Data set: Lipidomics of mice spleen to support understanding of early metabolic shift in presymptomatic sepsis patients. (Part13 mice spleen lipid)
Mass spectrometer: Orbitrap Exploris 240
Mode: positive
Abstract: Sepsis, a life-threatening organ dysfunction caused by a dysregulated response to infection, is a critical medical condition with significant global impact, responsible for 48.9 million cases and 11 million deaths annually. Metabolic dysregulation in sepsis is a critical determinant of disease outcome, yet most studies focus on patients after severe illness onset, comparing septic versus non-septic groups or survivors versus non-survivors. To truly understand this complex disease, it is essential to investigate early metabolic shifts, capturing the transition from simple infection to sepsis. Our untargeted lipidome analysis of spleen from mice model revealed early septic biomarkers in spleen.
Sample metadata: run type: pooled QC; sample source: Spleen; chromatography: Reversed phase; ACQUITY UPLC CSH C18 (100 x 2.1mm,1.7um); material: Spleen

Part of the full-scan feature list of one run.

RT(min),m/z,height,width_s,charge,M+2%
4.37,698.499,5.7e5,5,-,-
4.37,843.077,5.7e5,5,1,67
4.38,726.531,2.5e6,5,1,13
4.38,878.210,1.0e6,5,1,77
4.38,313.114,6.2e5,6,-,-
4.39,714.250,4.2e6,5,1,49
4.39,864.195,7.3e5,6,-,-
4.40,804.227,4.6e6,7,1,55
4.40,429.089,2.1e6,9,1,28
4.40,503.887,1.2e6,5,2,-
4.41,727.143,7.1e6,7,1,54
4.41,783.110,5.9e6,7,1,64
4.41,852.230,4.1e6,5,-,-
4.41,818.243,3.6e6,7,1,60
4.41,788.196,1.5e6,7,1,-
4.41,855.229,1.4e6,5,1,23
4.41,709.168,7.2e5,12,-,-
4.41,776.194,5.4e5,7,-,-
4.41,777.197,4.9e5,5,1,-
4.42,808.223,2.3e6,9,1,56
4.42,762.272,1.4e6,9,-,-
4.42,822.237,1.4e6,9,1,57
4.42,767.135,9.2e5,5,1,78
4.42,734.242,5.6e5,6,-,-
4.44,836.253,5.5e6,5,1,56
4.44,745.154,3.6e6,5,1,47
4.44,785.147,1.2e6,5,1,59
4.44,801.120,9.8e5,4,1,52
4.44,632.224,5.8e5,5,1,33
4.45,758.276,6.4e6,6,1,53
4.45,788.544,2.1e6,5,1,16
4.45,771.518,7.5e5,5,1,-
4.45,337.274,6.2e5,4,-,-
4.47,422.399,1.9e6,5,1,-
4.47,223.059,6.0e5,4,-,-
4.48,972.164,5.7e6,9,1,76
4.48,239.095,2.6e6,5,-,-
4.48,221.084,2.3e6,5,-,-
4.48,1028.227,2.1e6,5,1,85
4.48,553.141,7.1e5,4,1,-
4.48,553.152,5.9e5,3,-,-
4.49,580.228,2.8e6,5,1,37
4.49,535.170,2.3e6,5,1,34
4.49,926.249,1.3e6,5,1,90
4.50,431.068,2.1e6,7,1,28
4.50,573.125,6.4e5,9,1,39
4.51,857.614,6.8e5,3,1,-
4.51,507.084,6.8e5,5,1,-
4.52,822.482,4.7e6,5,1,21
4.52,829.584,2.8e6,3,1,-
4.52,843.600,7.7e5,3,1,-
4.52,672.131,5.2e5,29,-,-
4.53,714.249,2.3e6,5,1,46
4.56,376.313,3.4e6,5,2,-
4.56,823.604,1.2e6,5,1,-
4.56,225.043,9.6e5,6,-,-
4.57,299.062,7.5e6,5,-,-
4.57,202.078,7.1e6,5,1,-
4.57,751.619,3.4e6,5,1,-
4.57,836.200,3.3e6,5,1,55
4.57,613.111,2.9e6,4,-,-
4.57,633.092,1.8e6,5,1,65
4.57,1000.193,1.2e6,8,-,-
4.57,762.217,8.6e5,5,1,73
4.58,355.070,5.2e6,5,1,21
4.58,297.082,5.1e6,5,1,18
4.58,654.210,3.8e6,5,1,40
4.58,638.179,1.7e6,3,1,-
4.58,300.061,1.6e6,5,-,-
4.58,281.051,1.6e6,4,1,20
4.58,373.081,1.3e6,5,-,-
4.58,1001.196,1.2e6,7,1,44
4.58,301.059,8.3e5,4,-,-
4.58,893.265,7.6e5,5,1,-
4.58,892.263,7.6e5,5,-,-
4.58,285.010,5.8e5,4,-,-
4.58,613.267,5.5e5,5,-,-
4.59,203.086,1.7e6,5,-,-
4.59,615.228,6.4e5,4,-,-
4.59,227.449,5.7e5,5,-,-
4.60,554.442,4.7e6,5,1,10
4.60,626.181,1.3e6,5,1,-
4.60,896.165,6.4e5,10,-,-
4.60,898.164,5.7e5,10,1,-
4.61,778.211,2.2e6,6,1,48
4.61,834.274,1.2e6,6,1,60
4.61,897.166,6.1e5,9,-,-
4.62,799.140,8.1e5,7,1,61
4.63,658.440,1.3e6,4,1,-
4.63,656.225,5.2e5,5,-,-
4.64,490.233,2.9e6,4,1,23
4.64,806.243,2.0e6,6,1,59
4.64,653.124,1.4e6,7,1,49
4.64,783.166,1.2e6,6,1,54
4.65,743.174,3.0e6,6,-,-
4.65,744.175,2.3e6,6,1,38
4.65,820.260,8.6e5,7,1,59
4.66,554.175,7.4e5,7,1,49
4.70,926.249,1.2e6,3,1,85
4.70,888.575,5.6e5,3,-,-
4.71,580.228,2.3e6,2,1,-
4.71,760.202,6.7e5,6,-,-
4.71,360.362,4.9e5,32,-,-
4.72,535.170,1.8e6,3,-,-
4.74,821.282,6.6e6,10,-,-
4.75,415.037,4.3e6,6,-,-
4.76,519.139,7.6e6,6,-,-
4.76,268.978,7.6e6,6,-,-
4.76,504.108,5.4e6,7,-,-
4.76,430.089,5.3e6,4,-,-
4.76,520.139,4.4e6,6,-,-
4.76,801.158,3.5e6,10,1,-
4.77,778.109,6.9e6,6,-,-
4.77,308.025,4.2e6,5,-,-
4.77,315.093,3.6e6,5,-,-
4.77,505.105,3.5e6,6,-,-
4.77,227.451,3.3e6,6,-,-
4.77,431.086,3.1e6,6,-,-
4.77,283.030,2.6e6,5,-,-
4.78,297.082,6.7e6,6,-,-
4.78,281.051,6.5e6,5,-,-
4.78,521.137,4.9e6,5,-,-
4.78,227.022,4.4e6,6,-,-
4.78,341.018,3.3e6,6,-,-
4.78,227.448,2.9e6,6,-,-
4.79,761.209,4.0e6,7,-,-
4.79,827.244,3.9e6,6,-,-
4.79,837.291,3.1e6,9,-,-
4.81,817.259,6.7e6,8,-,-
4.82,790.248,6.1e6,8,1,-
4.82,612.164,4.1e6,17,-,-
4.83,822.278,2.9e6,10,-,-
4.84,836.294,6.7e6,9,-,-
4.84,629.196,2.4e6,52,-,-
4.86,573.126,1.8e6,4,-,-
4.86,672.242,1.4e6,17,-,-
4.86,926.250,1.3e6,4,1,-
4.87,912.197,4.3e6,4,1,69
4.87,575.125,8.4e5,3,-,-
4.87,852.233,8.2e5,6,-,-
4.87,968.260,8.2e5,3,-,-
4.87,448.118,7.4e5,5,-,-
4.87,557.152,7.3e5,3,-,-
4.88,613.164,2.2e6,15,-,-
4.88,751.620,2.0e6,4,1,-
4.88,630.194,1.9e6,38,1,-
4.88,376.314,1.6e6,4,-,-
4.89,838.560,1.5e6,6,1,-
4.91,828.553,5.6e5,5,-,-
4.91,794.247,5.6e5,4,-,-
4.92,623.041,5.5e5,5,-,-
4.93,819.240,1.9e6,6,-,-
4.93,788.196,1.9e6,5,1,-
4.93,656.103,5.8e5,4,-,-
4.95,783.110,3.6e6,6,1,63
4.95,805.228,1.6e6,3,-,-
4.95,804.227,1.6e6,4,-,-
4.95,764.271,1.1e6,5,-,-
4.95,764.106,1.1e6,5,-,-
4.95,730.245,1.0e6,11,-,-
4.95,759.277,5.6e5,7,-,-
4.95,610.184,5.4e5,10,-,-
4.95,707.169,5.4e5,7,-,-
4.95,822.146,5.3e5,5,-,-
4.95,707.210,5.2e5,9,-,-
4.95,807.224,5.0e5,6,-,-
4.96,669.176,7.0e5,6,-,-
4.96,655.104,4.9e5,5,-,-
4.97,704.212,6.3e6,19,1,-
4.97,864.575,9.3e5,5,1,-
4.97,750.151,6.0e5,6,-,-
4.98,801.161,2.5e6,5,-,-
4.98,802.162,2.1e6,5,1,40
4.98,667.177,1.5e6,12,-,-
4.98,752.546,8.8e5,5,-,-
4.98,731.246,8.7e5,7,-,-
4.98,696.483,7.4e5,5,1,-
4.98,732.243,6.7e5,8,1,-
4.99,645.476,1.1e6,6,2,-
4.99,555.176,8.4e5,29,-,-
4.99,727.144,7.8e5,6,1,-
5.02,503.108,6.8e6,5,1,32
5.02,624.255,1.9e6,5,1,36
5.02,686.182,1.6e6,5,1,50
5.02,579.196,8.8e5,9,1,43
5.02,595.136,7.4e5,10,1,-
5.02,776.305,7.1e5,8,-,-
5.02,638.270,5.3e5,5,1,37
5.03,554.175,1.4e6,71,-,-
5.04,744.173,4.9e5,3,-,-
5.05,865.233,1.5e6,11,1,47
5.05,878.249,5.3e5,10,1,71
5.06,656.190,2.1e6,5,1,45
5.06,878.570,1.2e6,6,1,20
5.08,818.243,3.8e6,5,1,60
5.08,596.223,1.9e6,16,1,39
5.08,896.167,9.9e5,12,1,82
5.10,912.197,2.6e6,6,1,83
5.10,864.231,1.6e6,12,-,-
5.10,940.227,1.1e6,4,1,69
